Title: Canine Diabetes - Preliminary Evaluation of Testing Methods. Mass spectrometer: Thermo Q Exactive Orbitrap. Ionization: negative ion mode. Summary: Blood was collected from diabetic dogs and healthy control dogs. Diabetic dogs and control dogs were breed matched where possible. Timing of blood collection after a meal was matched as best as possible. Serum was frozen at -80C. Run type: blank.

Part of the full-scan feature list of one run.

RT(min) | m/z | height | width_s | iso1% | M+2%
10.01 | 228.1603 | 9.2e4 | 2 | 15 | -
10.01 | 88.0037 | 1.2e5 | 35 | - | -
10.01 | 111.0200 | 8.0e4 | 59 | - | -
10.01 | 95.0248 | 5.2e4 | 4 | - | -
10.02 | 90.0095 | 3.0e4 | 1 | - | -
10.03 | 193.0903 | 3.0e4 | 6 | - | -
10.04 | 98.0245 | 7.9e4 | 2 | - | -
10.04 | 211.0976 | 4.2e4 | 3 | - | -
10.05 | 104.0253 | 3.0e4 | 29 | - | -
10.05 | 113.0170 | 2.8e4 | 44 | - | -
10.08 | 253.1081 | 4.6e4 | 3 | - | -
10.09 | 98.0245 | 7.5e4 | 5 | - | -
10.11 | 95.0248 | 6.5e4 | 8 | - | -
10.11 | 134.0361 | 9.9e4 | 49 | - | -
10.11 | 107.0250 | 9.6e4 | 29 | - | -
10.11 | 125.0357 | 8.5e4 | 53 | - | -
10.11 | 140.0466 | 8.1e4 | 29 | - | -
10.11 | 113.0355 | 7.6e4 | 57 | - | -
10.11 | 149.0469 | 5.9e4 | 27 | - | -
10.11 | 175.0623 | 5.1e4 | 14 | - | -
10.11 | 138.0673 | 3.4e4 | 43 | - | -
10.11 | 154.0622 | 2.9e4 | 30 | - | -
10.11 | 139.0514 | 2.3e4 | 31 | - | -
10.13 | 309.1015 | 2.7e4 | 5 | - | -
10.14 | 93.0074 | 8.7e4 | 38 | - | -
10.16 | 239.0923 | 2.5e4 | 7 | - | -
10.17 | 84.0280 | 2.6e4 | 27 | - | -
10.18 | 98.0245 | 8.0e4 | 6 | - | -
10.19 | 97.0405 | 3.8e4 | 76 | - | -
10.20 | 533.1302 | 4.5e4 | 2 | 30 | -
10.21 | 92.9745 | 3.5e4 | 126 | - | -
10.21 | 162.0672 | 2.5e4 | 27 | - | -
10.23 | 127.0514 | 5.7e4 | 53 | - | -
10.24 | 181.0871 | 3.4e4 | 3 | - | -
10.25 | 90.9803 | 3.2e4 | 27 | - | -
10.25 | 135.0314 | 2.8e4 | 49 | - | -
10.25 | 98.0245 | 8.3e4 | 6 | - | -
10.25 | 159.1026 | 4.2e4 | 6 | - | -
10.27 | 110.0359 | 1.3e5 | 54 | - | -
10.27 | 163.0626 | 1.2e5 | 27 | - | -
10.27 | 124.0517 | 1.0e5 | 56 | - | -
10.27 | 148.0517 | 9.6e4 | 29 | 8 | -
10.27 | 108.0202 | 7.8e4 | 36 | - | -
10.27 | 213.1132 | 7.3e4 | 2 | - | -
10.27 | 95.0248 | 5.6e4 | 10 | - | -
10.27 | 123.0565 | 4.4e4 | 56 | - | -
10.27 | 126.0309 | 4.1e4 | 53 | - | -
10.27 | 159.0674 | 3.8e4 | 27 | - | -
10.27 | 179.0571 | 3.0e4 | 48 | - | -
10.27 | 187.0624 | 2.7e4 | 14 | - | -
10.27 | 202.0735 | 2.6e4 | 8 | - | -
10.27 | 193.0732 | 2.4e4 | 27 | - | -
10.27 | 155.0715 | 4.9e4 | 5 | - | -
10.28 | 264.0124 | 6.5e4 | 8 | 11 | -
10.28 | 331.9999 | 2.5e4 | 7 | - | -
10.29 | 180.0301 | 3.8e4 | 8 | - | -
10.30 | 281.0026 | 4.5e4 | 8 | - | -
10.30 | 181.0006 | 2.9e4 | 8 | - | -
10.31 | 120.0568 | 1.1e5 | 116 | - | -
10.31 | 118.0411 | 6.6e4 | 90 | - | -
10.31 | 161.0461 | 4.6e4 | 107 | - | -
10.31 | 138.0309 | 3.1e4 | 32 | - | -
10.31 | 189.0780 | 2.9e4 | 43 | - | -
10.34 | 98.0245 | 7.0e4 | 2 | - | -
10.34 | 225.1131 | 5.4e4 | 2 | 12 | -
10.38 | 98.0245 | 8.9e4 | 17 | - | -
10.38 | 449.2759 | 1.4e5 | 2 | 25 | -
10.38 | 439.2469 | 6.1e4 | 2 | 26 | 33
10.40 | 201.1133 | 2.9e4 | 5 | - | -
10.40 | 90.0095 | 2.7e4 | 6 | - | -
10.41 | 211.0976 | 7.0e4 | 3 | 10 | -
10.42 | 213.1132 | 2.7e4 | 2 | - | -
10.43 | 145.0519 | 1.4e5 | 50 | - | -
10.43 | 130.0411 | 1.0e5 | 65 | - | -
10.43 | 121.0520 | 6.3e4 | 20 | - | -
10.43 | 237.1108 | 5.6e4 | 2 | - | -
10.43 | 133.0521 | 4.8e4 | 20 | - | -
10.43 | 157.0518 | 4.6e4 | 56 | - | -
10.43 | 150.0673 | 4.4e4 | 20 | - | -
10.43 | 119.0251 | 4.2e4 | 122 | - | -
10.43 | 285.1343 | 3.2e4 | 2 | - | -
10.43 | 186.0786 | 2.3e4 | 15 | - | -
10.44 | 82.0294 | 3.7e4 | 50 | - | -
10.44 | 98.0357 | 2.4e4 | 10 | - | -
10.46 | 517.2628 | 2.9e4 | 3 | 31 | -
10.47 | 466.2658 | 3.2e4 | 2 | 23 | -
10.47 | 91.0297 | 4.5e4 | 40 | - | -
10.48 | 131.0363 | 9.3e4 | 27 | - | -
10.48 | 287.1501 | 4.0e4 | 3 | - | -
10.48 | 147.0678 | 2.8e4 | 44 | - | -
10.48 | 93.0074 | 8.5e4 | 23 | - | -
10.48 | 132.0568 | 5.7e4 | 21 | - | -
10.48 | 121.0408 | 4.7e4 | 20 | - | -
10.48 | 120.0204 | 3.1e4 | 78 | - | -
10.48 | 177.0781 | 2.7e4 | 20 | - | -
10.48 | 191.0574 | 2.5e4 | 39 | - | -
10.49 | 171.1028 | 2.4e4 | 4 | - | -
10.51 | 301.0721 | 9.1e4 | 2 | 21 | -
10.52 | 329.2332 | 6.4e4 | 3 | 24 | -
10.54 | 217.0635 | 4.8e4 | 3 | 21 | 35
10.54 | 310.1636 | 5.7e4 | 2 | 21 | -
10.55 | 180.0790 | 3.2e4 | 4 | - | -
10.55 | 173.1182 | 1.0e5 | 3 | 10 | -
10.56 | 90.9806 | 3.1e4 | 19 | - | -
10.56 | 88.0036 | 1.0e5 | 44 | - | -
10.59 | 466.2656 | 3.3e4 | 3 | 33 | -
10.59 | 517.2630 | 2.7e4 | 3 | 34 | -
10.60 | 210.0408 | 7.4e4 | 4 | - | -
10.61 | 326.9032 | 3.5e4 | 283 | - | -
10.61 | 190.9913 | 3.0e4 | 75 | - | -
10.64 | 169.0871 | 1.1e5 | 3 | - | -
10.64 | 267.0874 | 4.6e4 | 3 | 23 | -
10.67 | 90.9809 | 3.4e4 | 11 | - | -
10.68 | 112.9535 | 2.9e4 | 32 | - | -
10.69 | 141.0922 | 4.6e4 | 3 | - | -
10.69 | 172.8677 | 4.5e4 | 278 | - | -
10.70 | 329.2333 | 4.2e4 | 3 | 31 | -
10.70 | 113.0173 | 2.7e4 | 17 | - | -
10.73 | 227.1290 | 6.2e4 | 2 | 13 | -
10.74 | 114.9898 | 6.8e4 | 423 | - | -
10.75 | 225.1496 | 1.1e5 | 3 | 16 | -
10.79 | 180.8997 | 1.3e5 | 346 | - | -
10.79 | 82.9715 | 4.6e4 | 9 | - | -
10.80 | 102.9488 | 6.4e4 | 403 | - | -
10.80 | 98.0245 | 6.6e4 | 16 | - | -
10.81 | 191.9312 | 3.4e4 | 305 | - | -
10.82 | 258.9157 | 9.0e4 | 368 | - | -
10.83 | 489.1039 | 4.0e4 | 2 | 36 | -
10.84 | 169.0871 | 7.5e4 | 3 | 10 | -
10.84 | 164.0841 | 3.3e4 | 4 | - | -
10.87 | 93.0074 | 8.8e4 | 14 | - | -
10.88 | 431.2285 | 3.8e4 | 2 | - | -
10.89 | 489.1042 | 4.2e4 | 3 | 22 | -
10.91 | 187.1339 | 1.4e5 | 3 | 10 | -
10.91 | 136.9098 | 5.7e4 | 351 | - | -
10.91 | 188.9332 | 5.3e4 | 372 | - | -
10.91 | 144.9432 | 3.4e4 | 296 | - | -
10.92 | 309.1708 | 8.9e4 | 2 | 18 | -
10.95 | 459.1914 | 7.1e4 | 2 | 26 | -
10.95 | 387.1921 | 6.4e4 | 2 | 23 | 37
10.95 | 465.2083 | 6.3e4 | 2 | 27 | -
10.95 | 429.1584 | 2.9e4 | 2 | - | -
10.95 | 527.1786 | 2.3e4 | 2 | - | -
10.96 | 170.8710 | 8.2e4 | 297 | - | -
10.97 | 203.1289 | 4.6e4 | 3 | - | -
10.97 | 126.8810 | 4.3e4 | 282 | - | -
10.97 | 301.1657 | 2.9e4 | 2 | - | -
10.97 | 127.8737 | 2.5e4 | 50 | - | -
10.98 | 313.2385 | 2.8e4 | 9 | - | -
10.99 | 251.1265 | 3.2e4 | 2 | - | -
11.00 | 90.9804 | 3.1e4 | 7 | - | -
11.01 | 431.2289 | 2.4e4 | 3 | - | -
11.05 | 441.2436 | 4.9e4 | 4 | 23 | -
11.06 | 82.9715 | 4.8e4 | 157 | - | -
11.06 | 466.2657 | 2.3e4 | 4 | 28 | -
11.07 | 439.2468 | 1.5e5 | 4 | 22 | -
11.07 | 465.2080 | 6.7e4 | 2 | 28 | -
11.07 | 387.1921 | 6.1e4 | 2 | 24 | 39
11.07 | 459.1913 | 5.9e4 | 2 | 27 | -
11.07 | 429.1583 | 2.5e4 | 2 | - | -
11.07 | 173.1182 | 4.1e4 | 12 | - | -
11.08 | 450.2792 | 9.6e4 | 4 | 21 | -
11.08 | 98.0244 | 6.1e4 | 2 | - | -
11.08 | 403.2698 | 5.8e4 | 4 | 25 | -
11.08 | 152.0356 | 2.8e4 | 6 | - | -
11.09 | 215.1650 | 3.8e4 | 2 | - | -
11.10 | 179.0713 | 1.5e5 | 3 | - | -
11.10 | 181.0876 | 4.7e4 | 3 | - | -
11.10 | 251.1288 | 2.4e4 | 2 | - | -
11.11 | 247.0586 | 2.4e4 | 3 | - | -
11.11 | 180.0794 | 9.5e4 | 4 | - | -
11.15 | 113.0176 | 2.8e4 | 31 | - | -
11.16 | 275.0363 | 2.3e4 | 3 | - | -
11.16 | 240.0597 | 3.0e4 | 3 | - | -
11.17 | 301.1656 | 3.0e4 | 2 | - | -
11.18 | 98.0245 | 6.7e4 | 9 | - | -
11.18 | 112.9537 | 2.8e4 | 55 | - | -
11.20 | 211.1339 | 5.3e4 | 3 | 14 | -
11.21 | 125.0972 | 9.0e4 | 3 | 8 | -
11.21 | 237.0744 | 1.2e5 | 3 | 11 | -
11.24 | 88.0036 | 6.7e4 | 9 | - | -
11.25 | 399.2385 | 2.4e4 | 3 | - | -
11.26 | 90.9802 | 3.3e4 | 34 | - | -
11.28 | 457.2443 | 3.0e4 | 2 | - | -
11.28 | 295.1163 | 2.4e4 | 3 | - | -
11.29 | 199.0975 | 7.1e4 | 3 | 10 | -
11.30 | 290.1973 | 1.4e5 | 14 | - | -
11.30 | 98.0245 | 6.2e4 | 18 | - | -
11.31 | 280.1684 | 5.1e4 | 13 | - | -
11.32 | 187.1339 | 7.1e4 | 3 | 15 | -
11.32 | 272.1866 | 3.8e4 | 13 | - | -
11.32 | 237.1131 | 3.3e4 | 2 | - | -
11.33 | 113.0188 | 2.4e4 | 11 | - | -
11.34 | 188.9515 | 7.5e4 | 5 | - | -
11.35 | 91.0296 | 4.6e4 | 19 | - | -
11.35 | 229.1444 | 3.4e4 | 3 | - | -
11.36 | 291.2007 | 2.4e4 | 13 | - | -
11.37 | 152.0354 | 4.4e4 | 5 | - | -
11.38 | 113.0171 | 3.0e4 | 83 | - | -
11.39 | 330.2367 | 4.7e4 | 3 | - | -
